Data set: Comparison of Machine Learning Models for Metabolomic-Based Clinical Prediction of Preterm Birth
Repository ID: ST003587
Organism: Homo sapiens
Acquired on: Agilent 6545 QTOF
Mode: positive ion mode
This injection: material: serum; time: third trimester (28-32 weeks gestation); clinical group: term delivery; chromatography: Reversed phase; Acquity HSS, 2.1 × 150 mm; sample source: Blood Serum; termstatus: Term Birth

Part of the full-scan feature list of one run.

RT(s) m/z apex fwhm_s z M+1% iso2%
451 259.128 1.8e3 3 - - -
451 311.146 1.5e3 5 1 17 -
451 385.181 5.7e2 8 - - -
451 277.140 2.5e3 5 1 14 -
451 217.120 2.2e3 4 1 13 -
451 261.169 5.8e2 4 - - -
451 243.158 7.9e2 3 - - -
452 295.186 2.4e3 3 1 23 -
452 325.125 8.2e2 3 - - -
452 211.130 2.0e3 4 - - -
452 233.106 1.0e3 4 - - -
452 288.289 7.2e2 4 - - -
452 403.228 7.1e2 7 - - -
453 594.356 6.5e2 8 - - -
453 396.741 6.2e2 9 - - -
453 192.175 6.0e2 4 - - -
453 337.161 4.5e3 4 1 16 -
453 418.252 1.9e3 8 2 41 -
453 321.165 8.7e2 8 - - -
453 272.257 8.1e2 4 - - -
453 184.169 1.3e3 3 - - -
453 528.317 1.2e3 9 - - -
453 244.262 7.6e2 3 - - -
454 367.210 2.3e3 4 1 23 -
454 295.150 1.7e3 5 - - -
454 402.247 8.5e2 3 - - -
454 550.832 6.9e2 8 - - -
454 393.187 3.6e3 3 1 18 -
454 207.135 2.7e3 8 1 10 -
454 462.278 2.1e3 9 2 45 -
454 440.265 2.0e3 9 2 42 -
454 484.291 1.7e3 10 2 53 -
454 469.238 1.0e3 3 - - -
454 232.600 8.3e2 3 - - -
454 305.134 6.9e2 11 - - -
454 506.304 1.4e3 10 2 54 -
454 396.239 1.3e3 10 - - -
454 212.088 9.2e2 4 - - -
454 637.411 7.2e2 10 - - -
454 528.819 6.7e2 10 - - -
455 550.330 1.0e3 10 - - -
455 572.343 7.1e2 10 - - -
455 81.520 6.1e2 49 - - -
455 374.226 8.0e2 9 2 50 -
455 451.228 6.0e2 4 - - -
455 158.153 4.1e3 4 1 11 -
455 302.214 1.2e3 3 - - -
455 725.463 7.1e2 11 - - -
456 261.107 1.3e3 4 - - -
456 447.255 5.6e2 18 - - -
456 148.562 1.1e3 4 - - -
456 681.437 8.5e2 9 1 34 -
456 199.132 7.6e2 4 - - -
457 239.124 2.7e3 4 1 14 -
457 423.196 8.1e2 8 - - -
457 301.140 2.4e3 4 - - -
457 289.176 9.1e2 4 - - -
457 239.161 5.9e2 6 - - -
458 304.283 1.4e3 4 - - -
458 409.217 1.1e3 5 - - -
459 421.181 2.6e3 3 1 17 -
459 68.993 1.5e3 58 - - -
459 133.557 6.9e2 4 - - -
459 288.289 3.1e3 4 1 15 -
459 122.096 7.7e2 10 - - -
459 61.007 6.4e2 44 - - -
459 335.181 1.5e3 4 1 20 -
459 172.170 7.8e2 4 - - -
460 89.507 1.9e3 56 - - -
460 244.263 1.8e3 4 - - -
460 505.332 8.8e2 7 - - -
460 267.156 8.2e2 8 - - -
460 249.109 7.8e2 5 - - -
460 236.164 6.3e2 4 - - -
462 203.103 1.3e3 4 - - -
462 315.215 1.3e3 7 - - -
462 289.140 9.5e2 5 - - -
462 181.122 7.7e2 4 - - -
462 229.199 6.2e2 7 - - -
462 206.117 3.6e3 4 1 15 -
463 240.231 8.3e2 3 - - -
463 285.256 2.6e3 4 1 22 -
463 163.038 1.4e3 4 - - -
463 519.291 8.9e2 3 - - -
463 241.176 8.2e2 4 - - -
463 228.195 4.0e3 8 - - -
463 268.188 1.7e3 8 - - -
463 149.023 8.3e2 3 - - -
464 253.140 4.4e3 4 1 14 -
464 397.181 1.2e3 5 - - -
464 395.202 5.6e2 7 - - -
464 259.093 1.2e3 4 - - -
464 184.590 1.2e3 4 - - -
465 289.200 2.9e3 3 1 14 -
465 333.164 9.7e2 6 - - -
465 271.189 3.1e3 3 1 15 -
465 407.202 2.8e3 5 - - -
465 164.077 7.1e2 4 - - -
465 162.128 7.1e2 4 - - -
466 180.102 5.7e2 4 - - -
466 441.208 1.1e3 4 1 29 -
467 101.950 1.4e3 130 - - -
467 302.267 6.9e2 4 - - -
468 363.213 1.1e3 5 - - -
468 263.124 6.1e2 9 - - -
468 316.187 5.8e2 4 - - -
469 281.171 1.5e3 14 - - -
469 172.170 6.3e2 5 - - -
469 263.161 2.7e3 7 - - -
469 437.176 9.7e2 3 - - -
469 485.234 6.0e2 6 - - -
470 255.065 1.8e3 4 - - -
470 242.283 8.3e2 3 - - -
470 405.187 4.5e3 4 1 19 -
470 313.161 9.8e2 4 - - -
471 244.263 3.0e3 4 1 15 -
471 180.136 2.3e3 4 - - -
471 351.214 1.0e3 4 - - -
471 461.272 8.5e2 4 - - -
471 443.262 8.4e2 4 - - -
472 253.176 2.8e3 4 - - -
472 251.124 2.5e3 4 1 15 -
472 391.208 2.2e3 4 1 22 -
472 250.114 1.4e3 4 - - -
472 393.187 9.4e2 4 - - -
472 423.197 8.3e2 8 - - -
472 304.283 4.5e3 3 1 15 -
472 228.268 1.3e3 7 - - -
472 286.273 1.3e3 7 - - -
472 200.164 1.1e3 4 - - -
472 147.030 9.8e2 131 - - -
473 411.198 3.1e3 3 1 18 -
473 535.338 2.0e3 11 1 24 -
473 557.339 1.0e3 10 - - -
473 623.390 7.9e2 12 - - -
473 178.159 7.5e2 4 - - -
473 84.960 1.5e3 130 - - -
473 337.161 1.1e3 4 - - -
474 601.364 7.1e2 9 - - -
474 579.853 6.3e2 9 - - -
474 579.363 1.4e3 11 - - -
474 223.063 1.2e3 4 - - -
474 557.840 6.5e2 9 - - -
474 447.290 3.5e3 11 1 22 -
475 491.314 2.7e3 10 - - -
475 207.136 2.7e3 3 1 14 -
475 322.200 1.4e3 4 - - -
475 403.265 3.7e3 10 1 20 -
475 513.312 1.4e3 10 - - -
475 279.192 6.1e2 14 - - -
475 295.150 1.2e3 6 - - -
475 535.827 6.7e2 10 - - -
476 315.213 1.5e3 6 1 23 -
477 150.016 2.9e3 5 - - -
477 328.150 2.0e3 3 1 18 -
477 633.253 1.3e3 3 1 29 -
477 180.011 1.0e3 4 - - -
477 162.038 1.2e3 4 - - -
477 150.513 1.1e3 4 - - -
477 171.026 8.8e2 4 - - -
477 259.533 7.0e2 3 - - -
477 456.060 6.3e2 2 - - -
477 302.999 2.5e3 4 1 18 -
477 347.040 2.5e3 3 2 46 -
477 179.014 2.4e3 4 2 25 -
477 180.963 1.8e3 4 - - -
477 302.268 1.8e3 4 1 25 -
477 158.519 1.2e3 5 - - -
477 236.073 9.2e2 4 - - -
477 319.989 8.4e2 3 - - -
477 491.800 8.2e2 10 - - -
477 513.814 7.3e2 12 - - -
477 469.788 6.6e2 13 - - -
477 266.520 5.8e2 2 - - -
477 125.005 5.7e2 5 - - -
478 219.047 3.5e3 4 1 14 -
478 178.013 2.4e3 4 2 28 -
478 359.239 2.1e3 9 - - -
478 129.001 1.4e3 5 - - -
478 459.067 1.4e3 4 1 30 -
478 413.136 9.4e2 8 - - -
478 175.024 9.3e2 5 - - -
478 239.020 7.1e2 3 - - -
478 309.016 5.9e2 3 - - -
478 321.166 3.8e3 3 1 18 -
478 469.286 1.5e3 11 - - -
478 321.107 6.9e2 3 - - -
479 292.187 1.8e3 4 - - -
479 247.177 1.3e3 4 - - -
479 250.060 8.4e2 4 - - -
479 270.205 6.5e2 3 - - -
479 225.196 3.6e3 3 1 15 -
479 385.220 3.5e3 4 1 19 -
479 402.247 7.2e2 3 - - -
479 208.133 6.1e2 4 - - -
480 286.273 3.1e3 4 1 18 -
480 367.210 2.2e3 6 1 23 -
480 172.170 2.5e3 4 - - -
480 212.088 1.5e3 5 2 23 -
480 447.775 6.4e2 10 - - -
481 425.260 1.2e3 10 - - -
481 273.145 9.9e2 6 - - -
482 255.159 9.4e2 4 - - -
482 251.161 8.9e2 6 - - -
483 274.273 6.5e2 4 - - -
483 247.129 1.3e3 4 - - -
484 132.003 2.0e3 85 - - -
484 225.148 6.9e2 4 - - -
485 332.182 1.4e3 3 - - -
485 158.962 4.4e3 132 - - -
485 209.153 9.7e2 4 - - -
486 289.140 2.1e3 4 1 15 -
486 275.161 1.3e3 7 1 28 -
486 96.960 7.1e2 87 - - -
486 358.293 6.2e2 4 - - -
486 307.187 1.8e3 4 1 18 -
486 353.192 1.2e3 4 - - -
486 403.249 8.2e2 5 - - -
487 385.221 4.0e3 4 1 21 -
487 212.088 3.3e3 4 2 26 -
487 367.210 2.9e3 4 1 20 -
487 221.150 2.1e3 5 1 15 -
487 402.247 1.7e3 3 - - -
487 469.173 6.9e2 4 - - -
487 232.601 1.2e3 4 - - -
487 330.166 1.0e3 5 - - -
488 425.213 3.6e3 3 1 20 -
488 417.243 7.1e2 6 - - -
488 221.092 6.1e2 3 - - -
488 435.233 5.9e2 2 - - -
488 265.103 1.6e3 5 - - -
488 267.120 6.0e2 8 - - -
489 271.130 8.1e2 4 - - -
489 347.218 6.4e2 6 - - -
489 325.161 1.1e3 14 - - -
489 233.114 6.0e2 5 - - -
490 286.273 2.0e3 4 1 22 -
490 128.951 1.5e3 87 - - -
490 265.141 9.9e2 12 - - -
490 305.171 6.7e2 11 - - -
491 125.986 3.2e3 130 - - -
491 369.223 2.9e3 4 1 19 -
491 393.187 1.3e3 4 - - -
491 157.083 9.4e2 57 - - -
491 337.160 9.2e2 8 - - -
491 307.150 8.0e2 11 - - -
491 299.182 3.8e3 4 1 15 -
491 302.304 1.5e3 4 1 19 -
491 395.166 1.4e3 4 1 18 -
491 257.070 8.9e2 4 - - -
491 383.173 7.2e2 3 - - -
492 285.064 1.3e3 4 - - -
492 450.320 1.0e3 4 - - -
492 224.095 8.7e2 4 - - -
492 472.301 1.9e3 3 1 26 -
492 432.309 7.8e2 4 - - -
492 183.069 7.6e2 4 - - -
492 630.385 5.9e2 10 - - -
492 353.156 2.7e3 3 1 15 -
492 140.068 1.0e3 8 - - -
492 230.112 9.9e2 4 - - -
492 414.298 9.7e2 3 - - -
492 347.265 6.7e2 3 - - -
492 129.561 6.0e2 4 - - -
493 179.143 2.1e3 3 - - -
493 219.135 1.6e3 4 - - -
493 317.171 5.8e2 5 - - -
493 299.146 3.8e3 4 1 15 -
494 437.176 1.5e3 3 1 24 -
494 265.176 1.1e3 6 - - -
494 215.104 6.0e2 3 - - -
494 608.372 7.7e2 10 - - -
494 233.151 1.2e3 3 - - -
495 253.141 2.7e3 3 1 11 -
495 275.123 1.6e3 4 - - -
495 213.148 1.2e3 4 - - -
495 155.570 1.2e3 4 - - -
495 240.120 7.2e2 4 - - -
495 264.096 6.9e2 4 - - -
495 563.374 6.1e2 8 - - -
495 343.207 1.5e3 4 1 21 -
495 404.205 1.5e3 4 - - -
495 316.187 7.4e2 4 - - -
496 387.178 2.0e3 4 1 28 -
496 176.143 1.4e3 4 - - -
496 425.134 1.2e3 4 1 24 -
496 564.346 9.7e2 10 - - -
496 586.359 9.6e2 10 - - -
496 189.090 8.8e2 4 - - -
496 432.236 6.6e2 4 - - -
497 291.205 7.2e2 4 - - -
497 349.161 7.0e2 10 - - -
497 374.226 6.7e2 11 - - -
497 564.848 5.9e2 11 - - -
498 285.205 4.4e3 3 1 15 -
498 262.177 2.6e3 4 - - -
498 259.129 1.7e3 8 - - -
498 341.163 5.7e2 5 - - -
498 303.216 3.6e3 4 1 18 -
498 335.182 2.9e3 5 1 15 -
498 171.085 8.9e2 5 - - -
498 586.861 6.7e2 11 - - -
498 191.598 1.8e3 4 2 21 -
498 295.150 1.2e3 8 - - -
498 347.180 1.1e3 4 - - -
499 542.333 1.1e3 11 2 57 -
499 293.171 1.1e3 7 - - -
499 520.821 6.4e2 10 - - -
499 160.956 6.0e2 86 - - -
500 396.239 7.7e2 11 - - -
500 379.171 6.4e2 5 - - -
500 198.185 1.9e3 4 - - -
500 393.187 1.6e3 5 - - -
500 681.435 9.2e2 15 - - -
501 437.177 1.0e3 4 - - -
502 498.307 1.1e3 10 - - -
502 520.320 1.1e3 11 - - -
502 279.192 9.0e2 6 - - -
502 235.130 7.8e2 4 - - -
502 195.583 6.0e2 3 - - -
503 224.603 2.1e3 4 2 32 -
503 407.182 1.1e3 3 - - -
503 476.294 9.3e2 11 - - -
503 221.117 7.9e2 4 - - -
503 414.285 7.3e2 2 - - -
503 637.411 1.4e3 12 1 34 -
503 453.179 1.3e3 4 - - -
503 476.184 1.0e3 4 - - -
503 381.150 8.5e2 12 - - -
503 388.199 7.3e2 3 2 42 -
503 470.168 6.3e2 4 - - -
503 594.388 5.7e2 13 - - -
503 333.166 1.3e3 4 - - -
503 459.194 7.1e2 3 - - -
503 233.590 6.7e2 3 - - -
504 277.178 1.6e3 8 - - -
504 251.162 8.7e2 4 - - -
504 315.134 2.1e3 3 2 32 -
505 114.502 1.5e3 4 - - -
505 472.301 1.0e3 3 1 31 -
505 450.320 1.0e3 4 1 33 -
505 340.022 9.7e2 4 - - -
505 313.065 6.1e2 3 - - -
505 242.069 4.2e3 3 2 24 -
505 531.218 2.1e3 3 1 27 -
505 593.385 2.0e3 12 - - -
505 137.522 1.9e3 4 - - -
505 172.052 1.6e3 4 2 24 -
505 93.989 1.4e3 4 - - -
505 181.038 1.0e3 4 2 37 -
505 269.171 1.0e3 5 - - -
505 353.113 8.2e2 2 - - -
505 463.231 7.9e2 4 - - -
505 233.011 6.2e2 3 - - -
505 324.037 1.6e3 5 - - -
505 121.028 1.3e3 4 - - -
506 299.182 2.6e3 4 1 14 -
506 550.362 7.3e2 9 - - -
506 182.036 5.7e2 3 - - -
506 204.980 5.6e2 3 - - -
506 360.177 1.5e3 4 1 21 -
506 275.161 1.5e3 12 - - -
506 209.117 8.0e2 3 - - -
506 251.127 1.1e3 3 - - -
506 179.107 6.9e2 4 - - -
506 544.403 5.7e2 13 - - -
507 549.359 2.8e3 11 - - -
507 379.207 1.3e3 4 - - -
507 316.319 6.0e2 4 - - -
507 432.268 6.0e2 12 - - -
508 255.158 8.8e2 4 - - -
508 454.281 7.8e2 11 - - -
508 500.377 6.6e2 9 - - -
508 439.228 2.4e3 5 1 23 -
508 505.333 3.8e3 10 1 22 -
509 173.078 6.1e2 5 - - -
509 217.106 5.9e2 3 - - -
509 142.976 1.0e3 78 - - -
510 337.160 1.1e3 4 - - -
510 319.150 7.3e2 5 - - -
511 295.188 5.9e2 6 - - -
512 339.176 4.0e3 9 1 15 -
512 369.226 3.2e3 4 1 19 -
512 331.150 9.9e2 4 - - -
512 121.089 3.3e3 4 - - -
512 231.135 1.9e3 4 1 18 -
512 335.218 6.9e2 5 - - -
513 209.153 3.7e3 4 1 15 -
513 332.315 1.4e3 3 - - -
513 284.221 1.1e3 3 - - -
513 122.096 2.5e3 4 - - -
513 306.203 2.2e3 4 1 18 -
513 213.095 1.5e3 4 2 22 -
513 233.609 9.2e2 4 - - -
513 297.177 1.4e3 3 - - -
513 462.309 9.1e2 10 - - -
514 106.065 5.7e2 3 - - -
514 303.156 1.3e3 4 - - -
514 461.307 4.5e3 10 - - -
514 269.208 7.3e2 5 - - -
